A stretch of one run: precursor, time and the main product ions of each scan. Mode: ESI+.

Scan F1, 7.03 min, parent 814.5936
SMALL [≤ 10 %]: 294.315 | MEDIUM [10–40 %]: 312.322 / 349.272 / 350.276 / 445.267 / 448.319 / 467.331 / 488.311 / 510.296 | LARGE [> 40 %]: 466.328

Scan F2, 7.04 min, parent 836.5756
MEDIUM [10–40 %]: 140.070 / 427.263 / 445.266 / 446.273 / 466.328 / 487.233 / 510.295 / 511.295 | LARGE [> 40 %]: 488.308 / 489.315

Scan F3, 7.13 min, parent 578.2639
MEDIUM [10–40 %]: 171.887 / 337.108 / 373.228 / 375.228 / 390.240 / 392.234 / 510.305 / 575.289 | LARGE [> 40 %]: 372.226 / 374.223

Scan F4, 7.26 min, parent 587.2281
MEDIUM [10–40 %]: 82.028 / 166.981 / 391.005 / 468.202 / 482.218 / 483.216 / 528.205 / 529.205 / 543.230 | LARGE [> 40 %]: 587.229

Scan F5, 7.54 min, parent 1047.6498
SMALL [≤ 10 %]: 377.313 / 419.299 / 653.365 | MEDIUM [10–40 %]: 400.291 / 418.301 | LARGE [> 40 %]: 399.286 / 417.297

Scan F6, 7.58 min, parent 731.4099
MEDIUM [10–40 %]: 159.078 / 240.974 / 338.099 / 370.733 / 399.285 / 418.321 / 439.276 / 485.157 / 577.032 | LARGE [> 40 %]: 337.105

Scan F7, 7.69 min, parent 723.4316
SMALL [≤ 10 %]: 104.108 / 159.043 / 261.259 / 337.103 / 375.178 / 393.238 / 489.286 | MEDIUM [10–40 %]: 374.216 / 375.214 | LARGE [> 40 %]: 373.211

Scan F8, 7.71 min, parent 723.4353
MEDIUM [10–40 %]: 165.168 / 327.074 / 337.106 / 337.141 / 338.104 / 371.160 / 374.217 / 545.383 / 723.431 | LARGE [> 40 %]: 373.212

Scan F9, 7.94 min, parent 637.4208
MEDIUM [10–40 %]: 164.929 / 269.191 / 337.100 / 337.239 / 424.147 / 560.234 / 562.242 / 620.246 | LARGE [> 40 %]: 559.228 / 637.419

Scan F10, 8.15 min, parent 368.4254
MEDIUM [10–40 %]: 129.094 / 133.086 / 233.108 / 267.878 / 289.121 / 299.079 / 324.337 / 325.324 / 353.346 | LARGE [> 40 %]: 368.421

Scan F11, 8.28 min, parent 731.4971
MEDIUM [10–40 %]: 133.082 / 176.096 / 226.043 / 267.169 / 305.775 / 308.290 / 311.103 / 499.172 | LARGE [> 40 %]: 377.241 / 378.241

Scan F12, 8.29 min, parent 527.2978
SMALL [≤ 10 %]: 110.075 / 120.100 / 321.172 / 341.310 / 395.256 / 425.269 / 465.305 / 511.294 | MEDIUM [10–40 %]: 509.283 | LARGE [> 40 %]: 527.298

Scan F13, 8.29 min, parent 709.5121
SMALL [≤ 10 %]: 272.186 / 356.676 / 366.124 / 370.289 / 377.316 / 527.284 / 707.451 | MEDIUM [10–40 %]: 378.249 / 379.252 | LARGE [> 40 %]: 377.241

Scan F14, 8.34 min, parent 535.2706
MEDIUM [10–40 %]: 145.055 / 189.046 / 282.278 / 421.256 / 448.219 / 453.298 / 474.299 / 497.284 / 507.272 | LARGE [> 40 %]: 535.272

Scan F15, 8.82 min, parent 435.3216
LARGE [> 40 %]: 123.088 / 136.936 / 147.114 / 175.047 / 180.104 / 192.033 / 214.263 / 225.878 / 331.173 / 337.173

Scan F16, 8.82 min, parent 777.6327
MEDIUM [10–40 %]: 168.037 / 195.125 / 361.139 / 367.315 / 368.138 / 406.333 / 453.340 / 515.311 | LARGE [> 40 %]: 365.304 / 366.305

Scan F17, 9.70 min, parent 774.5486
SMALL [≤ 10 %]: 96.923 / 117.115 / 147.016 / 201.041 / 234.038 / 274.108 / 385.186 / 431.198 | MEDIUM [10–40 %]: 258.814 | LARGE [> 40 %]: 774.549

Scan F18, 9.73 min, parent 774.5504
SMALL [≤ 10 %]: 107.965 / 196.991 / 226.950 / 333.215 / 342.160 / 426.309 / 429.743 / 433.112 / 464.891 | LARGE [> 40 %]: 774.550

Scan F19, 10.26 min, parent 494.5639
SMALL [≤ 10 %]: 108.043 / 152.003 / 198.865 / 203.071 / 239.073 / 317.116 / 358.153 / 400.058 / 432.308 | LARGE [> 40 %]: 494.565

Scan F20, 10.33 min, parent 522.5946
MEDIUM [10–40 %]: 133.090 / 163.004 / 168.033 / 185.040 / 198.870 / 233.028 / 284.296 / 307.111 / 463.019 | LARGE [> 40 %]: 522.594

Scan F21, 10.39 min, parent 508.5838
SMALL [≤ 10 %]: 141.127 / 223.896 / 251.129 / 275.948 / 453.163 / 470.383 | MEDIUM [10–40 %]: 195.124 / 216.927 / 339.130 | LARGE [> 40 %]: 508.581

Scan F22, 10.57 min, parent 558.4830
MEDIUM [10–40 %]: 104.012 / 111.005 / 115.073 / 128.118 / 168.036 / 177.096 / 226.954 / 403.268 / 459.368 | LARGE [> 40 %]: 558.484

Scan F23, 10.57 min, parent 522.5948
SMALL [≤ 10 %]: 162.995 / 190.022 / 192.923 / 270.317 / 375.227 / 435.923 / 457.232 / 494.734 / 521.047 | LARGE [> 40 %]: 522.594

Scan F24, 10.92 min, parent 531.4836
MEDIUM [10–40 %]: 147.015 / 156.138 / 190.020 / 195.098 / 199.159 / 208.892 / 253.149 / 298.966 / 302.206 | LARGE [> 40 %]: 531.484

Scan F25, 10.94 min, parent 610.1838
MEDIUM [10–40 %]: 268.979 / 281.052 / 286.012 / 299.060 / 357.067 / 418.993 | LARGE [> 40 %]: 239.094 / 285.008 / 355.070 / 356.071

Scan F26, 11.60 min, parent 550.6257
SMALL [≤ 10 %]: 158.962 / 176.063 / 198.009 / 208.890 / 261.030 / 309.092 / 311.887 / 373.170 | MEDIUM [10–40 %]: 206.893 | LARGE [> 40 %]: 550.627

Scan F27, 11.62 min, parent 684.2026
MEDIUM [10–40 %]: 225.044 / 226.955 / 341.016 / 429.088 / 430.091 / 432.090 / 551.329 | LARGE [> 40 %]: 239.094 / 355.068 / 359.027

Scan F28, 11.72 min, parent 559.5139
MEDIUM [10–40 %]: 106.965 / 135.000 / 140.903 / 147.114 / 226.947 / 264.899 / 300.935 / 361.169 / 497.268 | LARGE [> 40 %]: 559.514

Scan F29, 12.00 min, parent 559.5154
MEDIUM [10–40 %]: 82.943 / 90.981 / 162.999 / 200.026 / 216.918 / 268.063 / 298.857 / 325.159 / 327.091 | LARGE [> 40 %]: 559.516

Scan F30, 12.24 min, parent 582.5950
MEDIUM [10–40 %]: 148.016 / 206.897 / 218.927 / 282.320 / 538.535 / 579.495 | LARGE [> 40 %]: 281.297 / 282.278 / 283.283 / 299.307

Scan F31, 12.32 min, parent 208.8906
MEDIUM [10–40 %]: 79.051 / 82.942 / 84.048 / 92.050 / 124.092 / 148.089 / 165.110 / 179.118 / 207.129 | LARGE [> 40 %]: 150.066

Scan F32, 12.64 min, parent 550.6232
MEDIUM [10–40 %]: 82.946 / 113.132 / 138.905 / 147.012 / 149.090 / 232.101 / 250.140 / 286.968 / 369.137 | LARGE [> 40 %]: 550.628

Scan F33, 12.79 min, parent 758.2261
MEDIUM [10–40 %]: 149.046 / 225.042 / 281.056 / 302.062 / 355.072 / 356.072 / 359.028 / 429.088 | LARGE [> 40 %]: 299.061 / 415.031

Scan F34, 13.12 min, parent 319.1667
SMALL [≤ 10 %]: 124.084 / 214.121 / 262.112 / 278.143 | MEDIUM [10–40 %]: 149.071 / 237.114 / 238.113 / 261.111 | LARGE [> 40 %]: 213.114 / 319.167

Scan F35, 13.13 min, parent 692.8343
MEDIUM [10–40 %]: 131.071 / 216.952 / 218.923 / 293.100 / 294.938 / 352.892 / 362.947 / 420.885 | LARGE [> 40 %]: 216.922 / 226.951

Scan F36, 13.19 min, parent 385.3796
MEDIUM [10–40 %]: 107.051 / 165.091 / 165.117 / 197.082 / 204.127 / 222.094 / 249.255 / 285.177 | LARGE [> 40 %]: 324.326 / 325.329

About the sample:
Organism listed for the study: Porites
Acquired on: maXis
This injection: method: maXis QTOF
Dataset: Coral Interface Metabolomics
Keywords: Coral
